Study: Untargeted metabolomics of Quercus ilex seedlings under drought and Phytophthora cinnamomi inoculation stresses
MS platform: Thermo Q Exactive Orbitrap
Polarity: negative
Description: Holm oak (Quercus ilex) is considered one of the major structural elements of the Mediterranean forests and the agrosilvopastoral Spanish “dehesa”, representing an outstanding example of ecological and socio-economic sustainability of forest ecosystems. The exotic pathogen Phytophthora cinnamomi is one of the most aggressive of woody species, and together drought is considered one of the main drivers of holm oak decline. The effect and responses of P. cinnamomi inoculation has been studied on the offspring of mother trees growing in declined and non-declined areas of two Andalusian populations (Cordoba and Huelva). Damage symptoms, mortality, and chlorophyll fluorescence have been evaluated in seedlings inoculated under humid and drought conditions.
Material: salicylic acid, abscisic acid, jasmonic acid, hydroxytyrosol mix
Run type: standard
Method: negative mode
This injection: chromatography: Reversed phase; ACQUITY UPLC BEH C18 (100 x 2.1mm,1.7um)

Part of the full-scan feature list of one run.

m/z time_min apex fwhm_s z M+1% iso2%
882.7779 9.82 1.0e5 12 - - -
131.0711 9.82 9.7e4 6 - - -
542.8405 9.83 1.2e5 7 - - -
469.9129 9.83 1.2e5 17 - - -
219.0145 9.83 1.1e5 8 - - -
149.0453 9.83 1.1e5 11 - - -
99.9257 9.85 9.5e5 5 - - -
112.9466 9.85 3.6e5 15 - - -
271.2278 9.85 2.6e5 6 - - -
165.0406 9.85 1.3e5 6 - - -
538.8675 9.85 1.1e5 11 - - -
164.9444 9.85 1.1e5 11 - - -
402.8569 9.85 9.6e4 26 - - -
450.9127 9.85 8.5e4 12 - - -
230.9345 9.85 8.2e4 7 - - -
672.7991 9.85 7.6e4 13 - - -
425.9098 9.86 1.6e5 112 - - -
111.9977 9.86 1.3e5 50 - - -
259.9335 9.86 1.1e5 33 - - -
334.9065 9.87 3.2e5 172 - - -
234.0642 9.87 2.6e5 17 - - -
113.1534 9.87 1.6e5 16 - - -
91.4607 9.87 1.4e5 20 - - -
110.9852 9.87 8.8e4 16 - - -
155.8742 9.87 8.1e4 21 - - -
365.1400 9.89 1.0e6 9 1 21 -
433.1276 9.89 3.6e5 11 - - -
165.0191 9.89 1.3e5 20 - - -
598.8539 9.89 1.1e5 28 - - -
516.8970 9.89 9.7e4 10 - - -
250.8938 9.89 8.5e4 7 - - -
388.8778 9.90 2.1e5 91 - - -
501.1157 9.90 1.7e5 6 - - -
136.8920 9.90 1.2e5 22 - - -
569.1027 9.90 1.1e5 6 - - -
111.9751 9.90 9.4e4 11 - - -
92.0070 9.90 9.1e4 6 - - -
208.0543 9.90 8.0e4 3 - - -
96.9728 9.92 1.4e5 3 - - -
264.9091 9.92 8.1e4 6 - - -
